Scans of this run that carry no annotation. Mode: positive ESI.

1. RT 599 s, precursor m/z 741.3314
418.8411   57, 460.2231   72, 561.2366   81, 584.2686   61, 599.2605   120, 600.2623   96, 602.2817   97, 621.2389   256, 622.2497   72, 627.2577   77, 628.2544   74, 629.2692   74, 629.3101   60, 633.3009   60, 651.2484   66, 673.2948   999, 674.3034   262, 675.3035   230, 677.2709   56, 695.2827   283, 696.2753   104, 739.3500   72

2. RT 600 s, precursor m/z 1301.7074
216.1345   13, 559.2722   31, 560.2760   16, 587.2559   14, 588.2634   19, 621.2497   14, 622.9846   14, 633.3040   231, 634.3069   76, 635.3044   33, 643.2579   15, 650.3029   63, 651.2408   19, 651.3177   999, 651.3995   39, 652.3201   397, 653.3220   103, 654.3215   50, 673.2963   47, 674.3889   14, 675.3116   16, 906.8178   13

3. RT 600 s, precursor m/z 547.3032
452.2267   436, 460.2569   436, 461.1981   788, 473.1944   948, 474.1959   648, 475.2085   662, 476.2189   525, 476.2449   446, 487.2416   723, 488.2218   563, 488.2357   464, 488.2532   601, 489.2359   404, 490.2286   417, 504.2499   999, 505.2557   577, 515.2618   446, 516.2474   765, 517.2506   736, 519.2736   779, 532.2424   596, 545.4150   577

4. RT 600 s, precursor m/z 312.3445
102.0899   785, 121.1000   767, 132.0799   963, 171.9972   999, 200.1959   571, 219.1231   678, 226.9509   731, 242.2439   660, 285.1860   660, 293.1211   660, 310.1321   660

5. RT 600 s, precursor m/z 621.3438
433.2325   89, 459.2158   83, 460.2276   115, 461.2328   166, 473.2376   78, 487.2437   96, 491.2403   77, 493.2526   76, 520.2436   87, 533.2525   124, 534.2525   104, 547.2700   105, 548.2688   91, 561.2855   999, 562.2902   464, 563.2929   185, 575.2538   107, 590.2869   108, 592.2729   81, 593.2795   205, 594.2734   70, 619.4209   90

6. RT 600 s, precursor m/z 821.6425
175.0722   650, 205.0860   566, 222.1321   590, 226.9548   999, 362.9260   554, 381.3304   590, 382.3579   541, 421.9214   541, 426.2161   554, 430.2477   578, 434.4061   614, 434.9828   541, 442.3141   554, 479.2791   602, 480.5565   602, 509.5911   541, 547.2053   602, 561.3023   566, 630.4125   541, 633.2990   590, 686.9583   626, 747.4714   554

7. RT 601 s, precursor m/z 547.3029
448.2659   379, 461.1949   398, 462.2077   375, 473.2010   893, 474.2014   356, 475.2135   634, 476.2168   801, 476.2579   708, 477.2260   467, 477.2553   467, 487.2097   708, 487.2470   615, 488.2536   976, 489.2269   569, 489.2635   393, 504.2503   648, 505.2464   389, 516.2512   708, 517.2618   879, 519.2748   999, 520.2732   763, 532.2418   967

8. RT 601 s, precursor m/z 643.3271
144.1088   170, 149.0574   191, 178.1212   182, 191.1775   178, 264.0898   191, 284.2669   182, 387.2764   174, 417.2497   187, 501.6972   199, 545.5119   224, 553.3951   187, 566.8696   253, 577.4465   182, 583.4711   199, 610.8450   199, 611.9324   211, 639.3222   199, 639.4137   315, 640.4102   999, 640.4673   182, 640.5941   398, 641.4348   340

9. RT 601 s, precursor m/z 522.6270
131.0914   545, 169.0709   623, 175.2011   701, 207.0312   688, 221.0478   571, 223.0590   636, 270.3055   662, 281.0405   584, 309.2024   558, 353.2624   584, 376.7207   545, 386.8888   558, 439.1596   558, 455.3080   830, 457.2622   778, 475.3268   636, 485.7966   584, 491.3124   636, 519.3102   688, 519.3920   999, 520.3386   727, 520.3956   778

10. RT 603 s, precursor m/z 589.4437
137.0219   256, 147.1227   341, 159.0373   268, 159.1101   292, 253.1395   292, 254.1727   292, 255.1635   274, 333.1142   256, 386.8776   286, 428.3802   268, 457.3630   329, 459.3098   268, 464.2945   262, 521.3793   390, 525.2899   298, 530.3876   317, 542.4724   256, 544.3419   262, 554.3694   256, 554.8715   359, 555.3732   347, 587.4188   999

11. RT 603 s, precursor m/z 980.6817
337.0154   12, 357.1522   13, 413.2745   16, 422.9074   13, 453.1656   13, 508.5771   23, 509.5847   12, 514.8701   14, 569.2485   16, 570.3011   13, 587.4363   17, 589.4400   12, 643.2891   999, 643.3967   12, 643.6385   19, 644.2897   360, 645.2958   108, 646.3015   28, 647.2942   17, 668.2536   12, 703.2916   13, 965.0068   13

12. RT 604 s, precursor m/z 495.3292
108.0830   413, 158.9645   964, 161.0236   430, 177.1084   353, 223.1360   370, 226.9499   999, 241.1830   543, 253.0857   465, 263.1564   413, 327.2023   396, 360.3239   827, 361.3201   543, 362.3179   422, 362.9246   465, 365.2568   413, 377.2120   430, 414.2753   388, 422.3798   388, 432.1697   370, 437.2399   370, 453.3140   362, 455.3184   413

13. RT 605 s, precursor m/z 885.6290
158.9621   52, 265.1390   49, 345.9182   55, 413.2647   443, 414.2695   102, 415.1865   50, 430.9295   58, 437.7893   54, 447.1786   51, 473.3296   70, 491.6926   49, 495.2985   999, 495.4151   49, 495.5640   60, 496.3036   339, 496.5763   52, 497.2988   105, 498.3028   53, 510.5714   61, 511.5612   52, 513.3000   48, 707.4196   48

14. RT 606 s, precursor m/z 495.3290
109.1013   417, 111.1206   323, 158.9642   884, 202.0852   323, 226.9550   855, 227.0834   366, 254.1477   331, 258.1147   366, 294.9402   381, 351.2502   366, 356.9138   395, 360.3249   999, 361.3228   517, 363.2143   331, 367.1568   352, 415.2719   403, 420.4398   323, 437.2362   446, 438.2438   374, 455.1977   395, 493.3079   453, 493.4104   496

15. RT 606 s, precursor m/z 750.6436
119.0896   32, 139.0563   41, 163.1291   32, 179.1137   32, 226.9504   48, 301.1420   87, 360.3226   57, 391.2509   38, 412.3584   69, 413.2673   999, 414.2685   346, 415.2745   41, 447.1496   34, 514.9069   33, 564.3817   33, 696.3510   33, 709.3787   358, 710.3801   148, 711.3775   156, 712.3784   115, 713.3833   41, 748.5789   45

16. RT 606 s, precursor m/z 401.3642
123.0822   470, 131.0849   237, 159.1120   228, 165.1842   276, 185.1316   327, 189.1692   293, 197.1341   349, 199.1459   315, 217.1594   345, 222.1653   220, 229.1573   392, 243.1776   228, 257.1841   293, 258.1991   237, 261.1043   224, 271.2042   388, 329.2804   396, 359.0544   224, 366.3250   306, 383.3287   999, 384.3315   715, 399.2106   297

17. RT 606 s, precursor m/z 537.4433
98.0275   415, 159.1154   445, 171.0098   485, 184.8829   455, 203.0113   415, 218.8055   475, 245.1460   563, 265.9622   841, 270.2904   465, 344.1701   415, 357.1865   524, 425.2316   475, 432.3440   425, 458.9289   771, 471.7944   455, 475.2761   455, 492.5452   583, 495.2940   999, 515.3632   445, 534.3493   445, 534.4659   425, 535.3944   445

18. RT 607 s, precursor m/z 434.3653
108.0811   860, 109.1014   569, 125.0921   527, 184.8858   999, 187.0214   513, 194.0034   625, 228.9560   513, 231.2166   680, 250.8718   610, 272.8025   569, 311.2953   569, 329.3627   652, 360.3228   541, 365.1057   666, 367.3183   569, 369.0825   652, 374.2618   555, 415.2533   583, 417.3284   763, 419.3676   569, 431.3435   749, 432.2781   916

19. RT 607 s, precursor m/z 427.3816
98.1024   209, 109.1024   204, 121.0675   272, 127.1101   204, 135.0771   195, 139.1148   218, 149.1308   232, 158.9630   209, 171.1167   404, 183.1257   268, 226.9507   999, 252.1879   209, 253.2002   209, 257.1898   232, 271.2041   204, 374.7740   263, 385.2284   204, 389.1834   227, 411.3588   318, 424.7679   250, 425.3335   245, 425.4042   232

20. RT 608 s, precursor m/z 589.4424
123.1168   510, 142.9909   582, 147.0794   551, 184.8910   572, 187.1737   489, 209.1147   562, 225.1084   458, 301.2106   489, 331.1381   468, 333.2052   510, 378.1677   510, 455.2593   624, 462.2772   478, 504.2737   520, 525.2713   520, 546.4340   500, 551.2733   676, 570.2449   562, 585.8902   541, 587.3271   468, 587.4194   999, 587.5173   790

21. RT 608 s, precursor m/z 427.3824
111.0808   272, 147.1205   267, 157.0711   267, 158.9660   329, 189.0898   312, 207.1835   301, 215.7635   261, 226.9529   999, 243.1776   301, 245.1522   295, 247.1597   284, 311.2501   278, 315.1594   261, 318.3327   335, 357.1413   363, 361.3280   323, 409.3504   346, 410.3426   380, 424.3251   267, 425.2587   357, 425.3330   420, 425.7738   306

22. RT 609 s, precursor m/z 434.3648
133.0838   602, 158.9681   808, 160.9733   602, 177.1112   793, 226.9499   952, 227.9545   618, 250.8716   682, 328.1500   714, 336.2054   761, 390.2595   682, 397.7210   650, 398.2570   888, 431.3596   999, 432.3501   381, 432.7785   729

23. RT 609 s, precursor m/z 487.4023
110.0283   303, 133.0241   416, 191.1037   295, 198.8674   288, 200.9495   386, 226.9530   333, 237.1394   303, 238.1456   386, 240.9175   333, 243.1186   522, 245.0494   303, 249.1221   295, 295.1832   310, 342.1241   303, 373.2227   356, 375.2554   310, 379.1978   303, 414.1185   295, 440.3172   295, 449.3351   295, 485.2933   560, 485.7885   999

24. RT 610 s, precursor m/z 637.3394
158.9606   225, 226.9514   549, 283.2622   265, 386.2360   195, 430.9178   271, 474.2306   206, 477.2243   347, 478.2274   260, 479.2239   195, 535.2264   273, 545.2576   265, 547.2615   176, 550.2578   255, 563.2635   217, 564.2693   999, 564.4330   179, 565.2690   549, 566.2974   179, 569.3253   184, 578.2987   200, 619.2844   249, 634.4271   187

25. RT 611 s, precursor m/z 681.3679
264.1548   187, 479.2432   368, 487.1930   156, 492.2547   178, 493.2505   287, 521.2961   253, 551.2607   309, 559.4277   162, 565.2806   190, 566.2845   353, 579.3018   262, 580.3002   999, 581.3100   674, 585.3651   250, 607.2827   325, 608.2973   184, 611.2294   156, 619.3198   162, 641.3121   162, 649.3004   178, 678.4878   290, 679.4412   175

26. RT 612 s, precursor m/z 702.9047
158.9614   238, 226.9509   999, 362.9247   224, 430.9141   361, 447.2162   193, 497.1927   228, 498.8981   242, 511.2054   200, 531.8552   207, 534.2587   235, 535.2686   305, 543.2684   256, 579.2994   578, 598.2496   340, 601.2723   946, 602.2850   666, 603.2909   242, 604.3001   221, 629.2713   196, 630.2546   242, 657.2645   410, 658.2672   298

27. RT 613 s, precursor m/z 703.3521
158.9618   274, 191.0732   235, 226.9488   683, 360.3198   251, 362.9261   374, 430.9117   999, 431.9142   401, 498.8959   324, 543.2656   228, 566.8882   374, 579.2999   332, 579.9701   247, 580.2885   247, 586.2507   239, 598.2545   359, 601.2759   390, 602.2827   613, 603.2839   502, 635.4395   297, 700.3662   274, 701.2575   247, 701.3932   409

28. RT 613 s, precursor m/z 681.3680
133.0836   407, 447.2542   469, 479.2456   999, 480.2444   717, 492.2160   558, 494.2507   455, 521.2936   469, 543.3581   358, 546.7915   351, 549.2792   400, 566.2780   400, 575.2475   351, 576.2629   338, 579.2986   565, 580.3032   620, 581.3032   434, 594.3268   475, 608.3007   455, 677.4597   475, 678.4768   469, 679.3669   489, 679.4555   400

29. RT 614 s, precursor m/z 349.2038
164.1115   316, 207.0229   259, 218.1797   295, 244.8747   252, 281.2612   280, 331.1522   302, 347.1289   999, 347.1639   539, 347.1988   266, 347.2472   359

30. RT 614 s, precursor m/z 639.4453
158.9648   381, 226.9566   547, 265.9674   507, 283.2694   420, 283.3141   404, 301.1453   389, 305.1674   674, 353.2629   484, 401.9504   468, 440.3078   404, 534.2629   396, 545.2539   396, 570.3082   492, 573.0566   404, 573.2468   690, 602.2446   389, 613.8498   389, 620.3058   396, 621.2975   404, 623.5416   444, 637.3054   999, 637.4929   476

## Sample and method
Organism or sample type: Cyanobacteria
Instrument: maXis
Preparation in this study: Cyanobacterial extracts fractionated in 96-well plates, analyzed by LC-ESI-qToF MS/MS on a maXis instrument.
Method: LC-ESI-qToF MS/MS, maXis
Title: Cyanobacteria
